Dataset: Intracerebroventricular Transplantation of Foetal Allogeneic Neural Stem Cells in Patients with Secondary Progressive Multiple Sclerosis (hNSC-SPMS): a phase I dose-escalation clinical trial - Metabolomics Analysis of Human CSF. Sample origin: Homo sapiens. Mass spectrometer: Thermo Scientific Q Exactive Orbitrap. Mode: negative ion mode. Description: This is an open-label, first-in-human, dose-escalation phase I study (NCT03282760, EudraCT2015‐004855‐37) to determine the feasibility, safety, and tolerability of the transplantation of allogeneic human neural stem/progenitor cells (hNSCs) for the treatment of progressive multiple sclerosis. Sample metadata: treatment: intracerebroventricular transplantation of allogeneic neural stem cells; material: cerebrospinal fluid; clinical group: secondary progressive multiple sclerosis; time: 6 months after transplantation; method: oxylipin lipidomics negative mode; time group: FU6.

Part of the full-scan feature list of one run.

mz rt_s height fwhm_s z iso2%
351.130 139 4.7e4 3 - -
576.116 139 4.1e4 2 - -
363.024 139 3.2e4 3 - -
305.088 139 3.2e4 5 - -
487.183 139 2.9e4 2 - -
528.019 139 2.3e4 2 - -
297.075 139 2.9e5 3 1 37
218.982 139 2.1e5 136 - -
405.192 139 1.1e5 2 - -
364.022 139 8.8e4 3 - -
329.176 139 8.4e4 2 - -
150.988 139 7.9e4 3 - -
323.054 139 4.8e4 3 - -
303.145 139 3.8e4 4 - -
385.964 139 3.7e4 3 - -
329.073 139 3.2e4 3 - -
243.088 139 2.9e4 4 - -
395.992 139 2.8e4 2 - -
315.084 139 2.7e4 3 - -
432.009 139 2.6e4 2 - -
303.003 139 2.4e4 2 - -
387.960 139 2.2e4 2 - -
353.993 139 2.1e4 2 - -
480.058 139 2.0e4 2 - -
301.006 140 1.5e5 4 - -
302.005 140 2.9e4 4 - -
282.995 140 2.4e4 4 - -
141.055 140 2.3e4 112 - -
301.023 140 6.6e4 3 - -
255.124 140 2.4e4 23 - -
127.075 140 2.0e4 28 - -
300.025 141 7.5e4 3 - -
357.924 141 3.3e4 69 - -
353.014 141 2.8e4 3 - -
143.034 141 2.1e4 76 - -
257.140 141 4.7e4 18 - -
168.102 141 4.4e4 146 - -
647.129 141 2.4e4 82 - -
178.948 142 2.3e4 77 - -
168.066 142 2.1e4 67 - -
331.192 142 6.7e4 2 - -
397.178 142 5.1e4 2 - -
255.197 143 3.7e4 142 - -
245.139 143 2.9e4 15 - -
125.872 143 2.4e4 40 - -
156.998 143 3.2e4 85 - -
193.050 143 2.6e4 5 - -
481.244 143 2.4e4 2 - -
290.940 143 2.3e4 63 - -
465.213 143 2.2e4 3 - -
411.158 144 2.0e5 4 1 34
226.997 144 3.1e4 71 - -
541.266 144 3.1e4 2 - -
428.093 144 2.2e4 4 - -
222.679 145 7.6e4 3 - -
223.375 145 9.8e4 3 - -
127.039 145 3.4e4 15 - -
145.930 145 3.2e4 21 - -
535.997 145 2.6e5 2 1 27
226.006 145 1.7e5 3 - -
291.016 145 1.5e5 3 - -
242.038 145 1.4e5 3 - -
227.004 145 1.3e5 3 - -
277.016 145 1.1e5 3 - -
343.962 145 9.2e4 3 - -
331.009 145 8.3e4 3 - -
357.008 145 8.3e4 3 - -
375.933 145 7.8e4 3 - -
485.978 145 7.5e4 2 1 -
385.962 145 7.5e4 3 - -
340.964 145 6.1e4 3 - -
235.944 145 6.1e4 57 - -
287.045 145 5.7e4 3 - -
279.013 145 5.0e4 2 - -
309.014 145 4.8e4 2 - -
227.129 145 4.1e4 70 - -
283.086 145 3.9e4 2 - -
342.964 145 3.5e4 2 - -
447.064 145 3.3e4 30 - -
331.071 145 3.1e4 2 - -
383.983 145 2.9e4 2 - -
756.074 145 2.8e4 2 - -
330.935 145 2.7e4 1 - -
333.933 145 2.7e4 2 - -
459.999 145 2.5e4 2 - -
344.961 145 2.3e4 2 - -
270.216 145 2.3e4 80 - -
329.927 145 2.2e4 3 - -
174.001 145 2.1e4 48 - -
154.897 145 2.0e4 77 - -
243.036 146 1.2e5 3 - -
365.904 146 8.4e4 3 - -
367.901 146 6.5e4 3 - -
240.064 146 5.3e4 41 - -
377.929 146 3.9e4 2 - -
154.995 146 2.7e4 44 - -
567.089 146 2.7e4 89 - -
355.028 146 2.0e4 1 - -
300.026 146 1.2e5 3 - -
301.023 146 7.8e4 3 - -
353.014 146 3.1e4 2 - -
267.072 146 2.8e4 94 - -
292.995 146 2.2e4 2 - -
500.090 146 4.3e4 88 - -
367.014 146 2.9e4 3 - -
270.079 147 1.7e5 2 1 -
327.974 147 2.7e4 4 - -
148.949 147 2.2e4 80 - -
403.197 147 1.9e4 3 - -
201.113 148 1.2e5 10 - -
224.032 148 7.6e4 3 - -
241.181 148 4.4e4 147 - -
232.988 148 3.0e4 71 - -
234.911 148 2.0e4 60 - -
381.203 148 4.8e4 4 - -
302.005 149 3.3e4 2 - -
282.995 149 3.1e4 7 - -
303.003 149 2.6e4 2 - -
152.034 149 2.4e4 20 - -
301.006 149 1.7e5 3 - -
178.977 149 8.8e4 71 - -
285.090 149 4.0e4 2 - -
572.112 149 3.1e4 92 - -
158.081 149 2.2e4 65 - -
159.102 149 1.2e5 4 - -
185.118 149 1.0e5 90 - -
583.257 149 5.8e4 2 1 -
375.025 149 2.6e4 7 - -
228.160 150 3.3e4 8 - -
118.926 150 6.3e4 4 - -
227.090 150 4.3e4 4 - -
179.936 150 2.0e4 63 - -
127.039 151 2.8e4 13 - -
300.026 152 1.0e5 3 - -
367.014 152 2.6e4 2 - -
353.014 152 2.5e4 2 - -
303.989 152 1.4e5 71 - -
257.176 152 3.3e4 109 - -
239.446 153 2.0e4 3 - -
223.376 153 2.9e4 3 - -
409.223 154 5.3e4 2 - -
187.133 154 5.6e4 43 - -
237.044 154 2.8e4 4 - -
417.213 155 3.8e4 7 - -
209.045 156 2.6e4 2 - -
181.897 156 2.1e4 61 - -
487.255 156 5.3e4 5 1 -
309.102 157 2.5e4 3 - -
152.978 157 4.8e4 71 - -
287.150 157 1.9e4 11 - -
367.159 158 2.9e4 2 - -
271.155 158 4.9e4 8 - -
243.036 159 2.2e5 2 - -
152.967 159 4.9e4 3 - -
152.985 159 4.6e4 2 - -
340.964 159 2.9e4 2 - -
485.978 159 2.7e4 3 - -
213.025 159 2.7e4 3 - -
242.038 159 2.6e5 2 1 -
211.046 159 2.6e5 2 - -
168.999 159 1.3e5 2 - -
151.987 159 6.5e4 2 - -
118.926 159 6.1e4 2 - -
288.044 159 4.9e4 2 - -
411.239 159 4.5e4 3 - -
277.016 159 4.2e4 2 - -
385.962 159 3.7e4 2 - -
289.041 159 3.5e4 2 - -
343.962 159 3.3e4 3 - -
309.014 159 2.7e4 2 - -
212.045 159 2.5e4 2 - -
371.190 159 2.1e4 3 - -
221.983 160 2.2e4 67 - -
235.926 160 6.3e4 71 - -
223.376 160 2.1e4 3 - -
239.903 160 3.0e4 70 - -
241.144 161 4.1e4 14 - -
574.110 161 1.9e4 67 - -
355.176 162 2.1e4 2 - -
208.061 162 2.0e4 8 - -
316.075 163 3.1e4 135 - -
118.926 164 6.0e4 7 - -
443.171 164 2.3e4 3 - -
197.118 165 2.4e4 59 - -
339.920 165 3.2e4 69 - -
215.128 166 1.2e5 5 1 -
431.229 166 1.0e5 6 1 -
245.083 166 3.9e4 2 - -
253.955 166 3.7e4 64 - -
179.071 166 2.6e4 93 - -
453.211 166 2.1e4 5 - -
115.919 166 3.1e5 92 - -
230.956 166 1.9e4 68 - -
166.050 167 2.7e4 16 - -
239.949 169 2.1e4 67 - -
310.164 169 3.5e4 5 - -
201.149 169 2.9e4 47 - -
226.987 169 7.8e4 5 - -
180.923 170 2.2e4 85 - -
300.026 171 1.9e5 2 - -
